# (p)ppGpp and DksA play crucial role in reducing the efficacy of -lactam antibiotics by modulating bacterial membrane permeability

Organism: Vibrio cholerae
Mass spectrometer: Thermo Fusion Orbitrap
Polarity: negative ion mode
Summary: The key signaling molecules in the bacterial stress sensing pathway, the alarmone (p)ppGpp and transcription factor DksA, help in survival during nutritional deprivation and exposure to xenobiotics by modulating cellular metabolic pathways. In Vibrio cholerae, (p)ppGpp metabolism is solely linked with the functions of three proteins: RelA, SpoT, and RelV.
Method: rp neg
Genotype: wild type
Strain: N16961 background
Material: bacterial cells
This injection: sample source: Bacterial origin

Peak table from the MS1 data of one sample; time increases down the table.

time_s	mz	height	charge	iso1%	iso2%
343	468.897	3.5e3	-	-	-
343	382.551	3.0e3	-	-	-
343	155.035	2.6e3	-	-	-
345	192.993	9.1e3	-	-	-
345	605.888	3.8e3	-	-	-
345	191.014	3.0e3	-	-	-
346	225.927	4.0e3	-	-	-
346	76.988	4.0e3	-	-	-
346	104.928	3.0e3	-	-	-
346	410.865	2.7e3	-	-	-
346	473.852	2.7e3	-	-	-
348	128.959	3.0e4	-	-	-
348	96.960	2.8e4	-	-	-
348	429.199	7.4e3	-	-	-
348	790.067	7.1e3	-	-	-
348	298.177	6.6e3	-	-	-
348	169.051	4.6e3	-	-	-
348	324.881	3.7e3	-	-	-
348	146.046	3.4e3	-	-	-
348	456.878	3.3e3	-	-	-
348	279.867	3.1e3	-	-	-
348	374.834	2.9e3	-	-	-
348	237.908	2.8e3	-	-	-
348	185.118	2.4e3	-	-	-
350	114.990	8.6e3	-	-	-
350	356.920	3.7e3	-	-	-
350	304.909	3.6e3	-	-	-
350	200.998	3.4e3	-	-	-
350	349.912	2.8e3	-	-	-
352	197.043	2.1e4	-	-	-
352	160.844	6.4e3	-	-	-
352	214.033	6.3e3	-	-	-
352	324.943	5.9e3	-	-	-
352	169.087	3.3e3	-	-	-
354	96.969	2.7e4	-	-	-
354	177.957	1.2e4	-	-	-
354	256.893	4.1e3	-	-	-
354	282.941	4.0e3	-	-	-
354	134.894	3.9e3	-	-	-
354	107.994	3.9e3	-	-	-
354	588.825	3.6e3	-	-	-
354	161.850	3.5e3	-	-	-
354	146.987	3.4e3	-	-	-
354	376.904	3.2e3	-	-	-
354	113.000	3.1e3	-	-	-
354	222.950	2.9e3	-	-	-
355	273.034	1.2e4	-	-	-
355	443.831	4.5e3	-	-	-
355	475.837	3.6e3	-	-	-
357	117.019	3.2e4	-	-	-
357	219.845	2.7e4	-	-	-
357	91.235	8.6e3	-	-	-
357	90.773	7.3e3	-	-	-
357	149.024	6.0e3	-	-	-
357	184.916	4.5e3	-	-	-
357	177.040	4.0e3	-	-	-
357	115.015	3.3e3	-	-	-
357	150.947	2.9e3	-	-	-
359	102.019	2.6e4	-	-	-
359	90.993	2.1e4	-	-	-
359	342.948	5.5e3	-	-	-
359	257.955	4.9e3	-	-	-
359	400.910	4.5e3	-	-	-
359	313.881	4.0e3	-	-	-
359	151.040	4.0e3	-	-	-
359	112.971	3.3e3	-	-	-
359	146.944	2.6e3	-	-	-
361	91.014	1.8e4	-	-	-
361	269.067	1.6e4	-	-	-
361	136.863	1.4e4	-	-	-
361	92.008	1.2e4	-	-	-
361	365.884	4.3e3	-	-	-
361	297.901	3.8e3	-	-	-
361	318.872	3.5e3	-	-	-
361	508.876	3.3e3	-	-	-
361	88.988	3.0e3	-	-	-
361	446.832	2.6e3	-	-	-
362	96.960	2.8e4	-	-	-
362	187.934	5.3e3	-	-	-
362	365.889	4.8e3	-	-	-
362	181.977	4.8e3	-	-	-
362	268.044	4.6e3	-	-	-
362	164.035	3.6e3	-	-	-
362	219.863	3.6e3	-	-	-
364	139.076	2.8e4	-	-	-
364	806.133	1.5e4	-	-	-
364	73.029	4.8e3	-	-	-
364	410.865	3.7e3	-	-	-
364	520.837	3.5e3	-	-	-
364	414.912	2.2e3	-	-	-
366	211.918	8.4e3	-	-	-
366	90.774	4.5e3	-	-	-
366	263.956	4.4e3	-	-	-
366	238.937	4.2e3	-	-	-
366	240.911	3.8e3	-	-	-
366	249.905	3.4e3	-	-	-
368	144.943	9.3e3	-	-	-
368	233.861	3.3e3	-	-	-
370	113.061	6.4e3	-	-	-
370	188.998	5.3e3	-	-	-
370	162.940	4.5e3	-	-	-
370	340.900	4.2e3	-	-	-
370	222.950	4.0e3	-	-	-
370	325.901	3.6e3	-	-	-
370	88.012	2.7e3	-	-	-
371	90.993	1.7e4	-	-	-
371	372.902	4.7e3	-	-	-
371	119.907	3.9e3	-	-	-
371	527.872	3.6e3	-	-	-
371	324.881	3.3e3	-	-	-
373	197.043	2.9e4	-	-	-
373	90.995	1.4e4	-	-	-
373	388.874	7.0e3	-	-	-
373	122.894	4.3e3	-	-	-
373	179.035	4.2e3	-	-	-
373	187.874	4.1e3	-	-	-
373	174.829	4.0e3	-	-	-
373	107.994	3.6e3	-	-	-
373	142.992	3.0e3	-	-	-
375	201.077	4.6e3	-	-	-
375	469.840	3.8e3	-	-	-
375	342.948	3.8e3	-	-	-
375	588.825	3.3e3	-	-	-
375	161.842	3.2e3	-	-	-
377	343.894	1.0e4	-	-	-
377	213.964	5.4e3	-	-	-
377	298.888	4.1e3	-	-	-
377	146.987	3.4e3	-	-	-
377	656.886	2.8e3	-	-	-
378	90.993	1.6e4	-	-	-
378	392.896	3.2e3	-	-	-
380	117.019	3.3e4	-	-	-
380	191.014	4.5e3	-	-	-
380	159.986	4.1e3	-	-	-
380	155.071	3.6e3	-	-	-
382	453.082	5.8e3	-	-	-
382	94.995	5.7e3	-	-	-
382	498.916	4.6e3	-	-	-
382	361.873	4.6e3	-	-	-
382	514.821	4.3e3	-	-	-
382	195.811	3.8e3	-	-	-
382	242.976	3.7e3	-	-	-
382	365.884	3.1e3	-	-	-
382	374.834	2.6e3	-	-	-
384	468.897	5.1e3	-	-	-
384	596.667	4.8e3	-	-	-
384	147.940	4.8e3	-	-	-
384	240.911	4.0e3	-	-	-
384	135.031	3.5e3	-	-	-
384	147.970	3.5e3	-	-	-
384	163.839	3.4e3	-	-	-
384	666.842	2.9e3	-	-	-
386	128.959	2.8e4	-	-	-
386	140.986	1.2e4	-	-	-
386	127.001	3.7e3	-	-	-
386	275.919	3.3e3	-	-	-
386	472.834	3.1e3	-	-	-
386	181.072	2.8e3	-	-	-
387	143.865	4.5e3	-	-	-
387	201.113	3.7e3	-	-	-
387	282.941	3.6e3	-	-	-
387	142.975	3.5e3	-	-	-
387	297.901	3.5e3	-	-	-
387	480.886	3.3e3	-	-	-
387	141.019	2.8e3	-	-	-
387	218.963	2.7e3	-	-	-
389	114.990	7.7e3	-	-	-
389	832.078	5.3e3	-	-	-
389	203.886	4.7e3	-	-	-
389	392.869	4.5e3	-	-	-
389	115.015	3.4e3	-	-	-
389	235.858	3.3e3	-	-	-
389	164.947	2.9e3	-	-	-
391	395.894	4.3e3	-	-	-
391	124.040	4.0e3	-	-	-
391	112.004	3.6e3	-	-	-
393	349.912	4.1e3	-	-	-
393	150.947	4.1e3	-	-	-
393	408.887	2.9e3	-	-	-
393	148.939	2.8e3	-	-	-
394	96.969	3.0e4	-	-	-
394	174.829	5.4e3	-	-	-
394	160.844	5.1e3	-	-	-
396	523.085	2.4e4	-	-	-
396	138.907	3.3e3	-	-	-
398	153.019	8.7e3	-	-	-
398	214.953	4.0e3	-	-	-
398	126.979	2.9e3	-	-	-
400	91.014	2.2e4	-	-	-
400	90.994	1.6e4	-	-	-
400	199.098	6.2e3	-	-	-
400	507.876	4.5e3	-	-	-
400	342.948	4.1e3	-	-	-
400	438.874	3.3e3	-	-	-
400	95.025	3.0e3	-	-	-
401	163.040	1.5e4	-	-	-
401	453.082	9.6e3	-	-	-
401	232.935	3.7e3	-	-	-
401	249.905	3.3e3	-	-	-
401	325.901	3.1e3	-	-	-
401	222.950	2.9e3	-	-	-
401	193.952	2.8e3	-	-	-
401	365.889	2.5e3	-	-	-
403	91.012	1.5e4	-	-	-
403	90.995	1.3e4	-	-	-
403	428.872	3.2e3	-	-	-
403	187.874	3.0e3	-	-	-
405	117.019	3.1e4	-	-	-
405	141.056	2.9e4	-	-	-
405	90.993	1.9e4	-	-	-
405	387.115	5.4e3	-	-	-
405	139.015	2.9e3	-	-	-
405	112.971	2.9e3	-	-	-
405	147.941	2.9e3	-	-	-
405	377.006	2.9e3	-	-	-
405	271.835	2.2e3	-	-	-
407	91.235	7.5e3	-	-	-
407	90.773	6.8e3	-	-	-
407	173.118	3.9e3	-	-	-
407	381.868	3.3e3	-	-	-
407	122.894	3.3e3	-	-	-
407	192.959	3.1e3	-	-	-
407	118.931	2.7e3	-	-	-
407	595.859	2.6e3	-	-	-
409	148.061	5.8e3	-	-	-
409	469.840	4.4e3	-	-	-
409	193.035	4.1e3	-	-	-
409	174.828	4.0e3	-	-	-
409	521.855	3.8e3	-	-	-
409	204.925	3.8e3	-	-	-
409	417.900	3.6e3	-	-	-
409	133.014	3.4e3	-	-	-
409	201.077	3.3e3	-	-	-
409	101.934	2.9e3	-	-	-
410	203.937	4.8e3	-	-	-
410	279.867	3.9e3	-	-	-
410	444.892	3.8e3	-	-	-
410	617.226	3.7e3	-	-	-
410	572.852	3.0e3	-	-	-
412	152.978	1.8e4	-	-	-
412	90.992	1.3e4	-	-	-
412	114.990	8.3e3	-	-	-
412	213.077	7.2e3	-	-	-
412	146.987	4.4e3	-	-	-
412	256.921	3.9e3	-	-	-
412	88.012	3.3e3	-	-	-
414	132.868	3.3e4	-	-	-
414	91.014	1.9e4	-	-	-
414	143.071	1.3e4	-	-	-
414	157.051	9.9e3	-	-	-
414	344.183	9.5e3	-	-	-
414	113.001	3.0e3	-	-	-
416	172.941	5.1e3	-	-	-
416	127.001	4.0e3	-	-	-
416	209.949	3.9e3	-	-	-
417	154.014	1.6e4	-	-	-
417	195.855	4.6e3	-	-	-
417	184.916	3.8e3	-	-	-
417	311.935	3.1e3	-	-	-
419	147.963	9.8e3	-	-	-
419	516.268	6.8e3	-	-	-
419	576.863	4.0e3	-	-	-
419	177.040	4.0e3	-	-	-
419	420.900	3.9e3	-	-	-
419	164.035	3.2e3	-	-	-
419	385.939	3.0e3	-	-	-
419	161.850	2.9e3	-	-	-
419	606.075	2.8e3	-	-	-
421	169.087	5.4e3	-	-	-
421	229.937	4.2e3	-	-	-
421	147.970	4.1e3	-	-	-
421	163.941	2.6e3	-	-	-
423	422.157	1.1e4	-	-	-
423	176.960	3.6e3	-	-	-
423	330.921	3.4e3	-	-	-
423	146.944	3.3e3	-	-	-
423	330.899	2.9e3	-	-	-
424	165.019	2.4e4	-	-	-
424	412.899	4.5e3	-	-	-
424	428.871	4.0e3	-	-	-
424	143.865	3.9e3	-	-	-
424	159.982	3.5e3	-	-	-
424	130.059	3.3e3	-	-	-
424	306.924	3.2e3	-	-	-
424	536.885	3.0e3	-	-	-
424	446.833	3.0e3	-	-	-
426	192.959	4.7e3	-	-	-
426	200.998	4.6e3	-	-	-
426	187.934	3.4e3	-	-	-
428	158.082	1.6e4	-	-	-
428	212.979	1.3e4	-	-	-
428	219.952	4.4e3	-	-	-
428	240.911	4.2e3	-	-	-
428	221.903	4.2e3	-	-	-
428	209.949	4.2e3	-	-	-
428	115.015	3.9e3	-	-	-
428	235.858	3.4e3	-	-	-
428	269.838	3.1e3	-	-	-
430	207.012	2.7e4	-	-	-
430	401.241	2.4e4	-	-	-
430	150.947	4.1e3	-	-	-
430	138.907	3.8e3	-	-	-
432	168.989	2.8e4	-	-	-
432	119.907	4.4e3	-	-	-
432	333.865	4.3e3	-	-	-
432	232.945	2.7e3	-	-	-
433	448.168	1.5e4	-	-	-
433	595.859	4.6e3	-	-	-
433	485.887	4.2e3	-	-	-
433	214.953	4.1e3	-	-	-
433	173.118	3.5e3	-	-	-
433	656.886	3.4e3	-	-	-
435	172.098	3.2e4	-	-	-
435	444.247	2.6e4	-	-	-
435	592.837	6.4e3	-	-	-
435	270.971	6.0e3	-	-	-
435	101.934	4.2e3	-	-	-
437	199.059	6.6e3	-	-	-
437	215.093	5.7e3	-	-	-
437	125.024	3.9e3	-	-	-
439	167.035	1.3e4	-	-	-
439	222.984	5.2e3	-	-	-
439	162.940	4.2e3	-	-	-
439	237.036	3.8e3	-	-	-
439	296.951	3.7e3	-	-	-
439	464.879	3.6e3	-	-	-
439	320.982	3.5e3	-	-	-
439	392.896	3.1e3	-	-	-
440	615.844	4.5e3	-	-	-
440	223.840	4.2e3	-	-	-
442	114.990	7.5e3	-	-	-
442	91.235	7.2e3	-	-	-
442	90.773	6.4e3	-	-	-
442	187.061	5.8e3	-	-	-
442	234.984	4.9e3	-	-	-
442	644.852	4.3e3	-	-	-
442	321.905	3.8e3	-	-	-
442	256.893	3.4e3	-	-	-
442	374.834	3.3e3	-	-	-
444	251.060	6.9e3	-	-	-
444	234.912	5.6e3	-	-	-
444	428.871	4.0e3	-	-	-
444	554.891	3.8e3	-	-	-
446	547.857	6.4e3	-	-	-
446	379.922	3.9e3	-	-	-
446	461.882	3.3e3	-	-	-
446	110.985	2.7e3	-	-	-
447	280.938	8.8e3	-	-	-
447	521.855	4.2e3	-	-	-
447	304.909	3.9e3	-	-	-
447	180.992	3.3e3	-	-	-
447	168.991	3.1e3	-	-	-
449	438.874	5.8e3	-	-	-
449	174.829	5.6e3	-	-	-
449	248.922	3.7e3	-	-	-
449	221.903	3.6e3	-	-	-
451	118.992	4.9e3	-	-	-
451	480.886	4.4e3	-	-	-
451	421.884	4.3e3	-	-	-
451	193.051	4.2e3	-	-	-
451	254.939	4.2e3	-	-	-
451	511.853	4.1e3	-	-	-
451	101.934	3.3e3	-	-	-
451	147.940	3.2e3	-	-	-
453	230.956	2.4e4	-	-	-
453	411.881	1.6e4	-	-	-
453	90.774	4.7e3	-	-	-
453	666.842	4.5e3	-	-	-
453	187.934	4.5e3	-	-	-
453	420.900	3.9e3	-	-	-
455	91.014	1.8e4	-	-	-
455	179.035	1.2e4	-	-	-
455	264.992	9.1e3	-	-	-
455	260.005	6.0e3	-	-	-
456	320.887	1.1e4	-	-	-
456	456.862	8.9e3	-	-	-
456	444.891	4.0e3	-	-	-
458	172.832	6.2e3	-	-	-
458	244.972	5.3e3	-	-	-
458	149.024	5.1e3	-	-	-
458	181.977	5.1e3	-	-	-
458	218.982	3.4e3	-	-	-
458	138.907	2.9e3	-	-	-
460	90.995	1.2e4	-	-	-
460	231.944	9.4e3	-	-	-
460	401.852	8.2e3	-	-	-
460	245.984	6.2e3	-	-	-
460	412.899	5.4e3	-	-	-
460	199.098	5.2e3	-	-	-
460	366.875	3.8e3	-	-	-
462	228.994	1.8e4	-	-	-
462	290.971	6.6e3	-	-	-
462	317.952	4.8e3	-	-	-
462	118.927	4.2e3	-	-	-
462	237.036	3.9e3	-	-	-
462	417.900	3.8e3	-	-	-
462	149.003	2.9e3	-	-	-
463	233.002	1.2e4	-	-	-
463	191.014	9.7e3	-	-	-
463	576.864	6.9e3	-	-	-
